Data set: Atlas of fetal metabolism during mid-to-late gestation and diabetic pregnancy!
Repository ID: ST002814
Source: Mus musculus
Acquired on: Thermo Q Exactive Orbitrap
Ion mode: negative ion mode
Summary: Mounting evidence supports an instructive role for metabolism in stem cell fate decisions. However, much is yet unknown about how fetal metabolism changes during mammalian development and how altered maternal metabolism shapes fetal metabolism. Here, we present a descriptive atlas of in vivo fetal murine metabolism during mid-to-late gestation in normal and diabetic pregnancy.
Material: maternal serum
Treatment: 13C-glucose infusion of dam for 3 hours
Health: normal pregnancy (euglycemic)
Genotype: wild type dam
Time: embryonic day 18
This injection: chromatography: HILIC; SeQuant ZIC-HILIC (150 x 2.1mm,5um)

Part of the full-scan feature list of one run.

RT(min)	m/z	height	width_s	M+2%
1.73	209.153	2.0e5	16	-
1.73	297.133	2.0e5	22	-
1.73	226.143	1.9e5	22	-
1.73	421.153	1.8e5	11	-
1.73	285.133	1.8e5	28	-
1.73	254.292	1.3e5	14	-
1.77	349.237	5.1e5	19	-
1.77	280.294	5.0e5	25	-
1.77	198.185	5.0e5	19	-
1.77	311.221	4.3e5	22	-
1.77	280.229	4.2e5	14	-
1.77	185.117	4.1e5	22	-
1.77	326.232	3.8e5	16	-
1.77	437.265	3.4e5	22	-
1.77	165.039	3.0e5	16	-
1.77	357.169	2.9e5	14	-
1.77	151.038	2.8e5	22	-
1.77	149.023	2.6e5	27	-
1.77	167.106	2.5e5	14	-
1.77	306.206	2.0e5	19	-
1.77	139.075	1.0e5	25	-
1.82	155.070	5.3e5	22	-
1.82	433.149	5.2e5	19	-
1.82	200.128	3.4e5	16	-
1.82	119.048	3.3e5	25	-
1.82	85.028	2.8e5	33	-
1.82	498.287	2.7e5	16	-
1.82	279.122	2.4e5	14	-
1.82	201.021	2.1e5	11	-
1.82	184.133	1.6e5	14	-
1.87	242.175	4.2e5	14	-
1.87	554.306	3.8e5	19	-
1.87	217.016	3.6e5	14	-
1.87	159.137	3.3e5	16	-
1.87	198.112	2.3e5	16	-
1.87	143.070	1.9e5	22	-
1.87	150.947	1.8e5	16	-
1.87	332.243	1.7e5	11	-
1.87	375.252	1.6e5	11	-
1.87	115.002	1.1e5	81	-
1.91	142.098	5.3e5	8	-
1.91	391.284	5.3e5	16	-
1.91	285.206	5.0e5	14	-
1.91	512.266	4.9e5	16	-
1.91	156.026	4.7e5	8	-
1.91	227.235	3.2e5	11	-
1.91	156.101	3.0e5	11	-
1.91	225.112	2.9e5	19	-
1.91	280.218	2.5e5	23	-
1.91	229.143	2.5e5	16	-
1.91	281.296	2.0e5	17	-
1.91	319.226	1.8e5	14	-
1.91	213.014	1.7e5	14	-
1.91	537.328	1.7e5	22	-
1.91	407.206	1.7e5	17	-
1.91	182.935	1.5e5	72	-
1.91	182.988	1.3e5	58	-
1.91	405.263	1.3e5	11	-
1.95	141.090	5.2e5	16	-
1.95	331.190	5.1e5	14	-
1.95	358.168	4.8e5	11	-
1.95	553.299	4.7e5	11	-
1.95	145.122	3.4e5	11	-
1.95	213.159	3.3e5	8	-
1.95	211.096	2.7e5	17	-
1.95	173.117	2.5e5	19	-
1.95	227.127	2.4e5	22	-
1.95	313.118	2.4e5	14	-
1.95	241.107	2.3e5	17	-
1.95	271.191	2.3e5	25	-
1.95	199.132	2.1e5	19	-
1.95	257.138	1.5e5	19	-
1.95	243.122	1.3e5	17	-
2.00	378.240	5.1e5	8	-
2.00	267.123	4.9e5	11	-
2.00	113.059	4.8e5	22	-
2.00	311.076	4.3e5	11	-
2.00	281.175	4.3e5	17	-
2.00	184.096	3.7e5	8	-
2.00	183.101	3.6e5	28	-
2.00	185.080	3.5e5	11	-
2.00	391.211	3.3e5	11	-
2.00	187.096	3.2e5	17	-
2.00	267.086	3.2e5	8	-
2.00	203.127	3.0e5	17	-
2.00	243.159	2.7e5	14	-
2.00	201.112	2.7e5	29	-
2.00	169.085	2.5e5	22	-
2.00	117.090	2.5e5	8	-
2.00	227.091	2.3e5	11	-
2.00	241.143	2.3e5	22	-
2.00	242.139	2.2e5	8	-
2.00	213.076	2.1e5	17	-
2.00	309.170	2.1e5	19	-
2.00	281.101	2.0e5	17	-
2.00	271.154	1.9e5	19	-
2.00	238.126	1.8e5	17	-
2.00	213.112	1.7e5	20	-
2.00	154.086	1.7e5	11	-
2.00	197.080	1.5e5	25	-
2.00	163.015	1.3e5	11	-
2.00	297.096	1.3e5	8	-
2.00	183.028	1.1e5	65	-
2.05	185.128	3.9e5	21	-
2.05	215.000	2.5e5	14	-
2.15	203.000	4.1e5	21	-
2.15	172.996	2.4e5	18	-
2.15	171.010	1.6e5	27	-
2.15	144.044	1.3e5	24	-
2.15	245.038	1.2e5	18	-
2.15	172.960	1.0e5	15	-
2.15	519.203	9.3e4	18	-
2.19	93.032	4.8e5	21	-
2.19	173.989	3.6e5	18	-
2.19	249.087	2.1e5	52	-
2.19	165.054	2.0e5	33	-
2.19	156.065	1.7e5	52	-
2.19	137.023	1.7e5	24	-
2.19	79.955	1.6e5	39	-
2.19	535.198	1.6e5	18	-
2.19	188.091	1.0e5	113	-
2.19	113.023	9.7e4	52	-
2.24	179.010	5.2e5	28	-
2.24	173.013	4.5e5	21	-
2.24	91.020	3.9e5	30	-
2.24	103.075	3.9e5	28	-
2.24	172.984	3.2e5	18	-
2.24	353.008	2.8e5	18	-
2.24	665.298	1.2e5	18	-
2.24	206.021	1.1e5	18	-
2.24	384.077	1.0e5	25	-
2.24	152.034	7.1e4	286	-
2.24	229.143	3.8e4	82	-
2.24	78.957	3.8e4	25	-
2.24	185.044	3.3e4	46	-
2.29	172.964	5.1e5	24	-
2.29	243.022	2.7e5	25	-
2.29	182.954	8.2e4	33	-
2.34	186.112	4.5e5	59	-
2.34	190.053	2.4e5	46	-
2.34	200.037	1.5e5	43	-
2.34	240.032	1.0e5	22	-
2.34	242.006	3.6e4	22	-
2.40	206.138	1.3e5	43	-
2.40	173.985	9.9e4	22	-
2.40	173.021	8.3e4	21	-
2.40	172.974	7.4e4	28	-
2.40	98.023	7.4e4	92	-
2.40	171.055	6.7e4	37	-
2.40	244.963	6.6e4	289	-
2.40	146.023	4.4e4	289	-
2.40	139.005	4.1e4	37	-
2.45	182.898	1.0e5	22	-
2.45	89.059	8.5e4	28	-
2.45	116.070	7.4e4	40	-
2.45	247.027	6.2e4	22	-
2.45	280.317	5.0e4	22	-
2.45	135.002	5.0e4	19	-
2.45	182.980	3.9e4	28	-
2.45	127.050	3.4e4	40	-
2.45	337.200	3.0e4	37	-
2.50	99.043	4.9e5	44	6
2.50	415.080	2.4e5	25	-
2.50	138.018	1.1e5	115	-
2.50	188.034	6.9e4	44	-
2.50	188.915	5.3e4	16	-
2.50	182.945	3.8e4	37	-
2.56	121.028	4.7e5	50	-
2.56	133.085	4.0e5	28	-
2.56	245.092	3.1e5	50	-
2.56	241.082	3.1e5	34	-
2.56	160.042	1.0e5	58	-
2.56	109.027	6.5e4	19	-
2.56	381.227	3.6e4	50	-
2.56	184.951	3.3e4	66	-
2.56	337.037	3.2e4	31	-
2.56	204.028	2.9e4	28	-
2.60	121.039	5.2e5	28	-
2.60	217.016	1.4e5	25	-
2.60	98.954	9.2e4	15	-
2.60	99.007	8.9e4	56	-
2.60	188.958	5.1e4	15	-
2.60	105.054	3.0e4	265	-
2.66	182.937	1.1e5	25	-
2.66	131.033	6.1e4	53	-
2.66	186.075	5.7e4	57	-
2.66	304.077	4.9e4	31	-
2.66	184.988	3.7e4	25	-
2.66	135.027	3.6e4	19	-
2.66	277.058	2.4e4	31	-
2.66	295.081	2.2e4	37	-
2.66	277.107	2.0e4	15	-
2.71	188.070	4.4e5	37	-
2.71	146.026	4.0e5	44	-
2.71	144.065	1.6e5	50	-
2.71	182.991	1.3e5	25	-
2.71	233.102	2.5e4	77	-
2.71	117.068	2.5e4	31	-
2.71	114.956	2.1e4	92	-
2.76	242.982	2.9e5	44	-
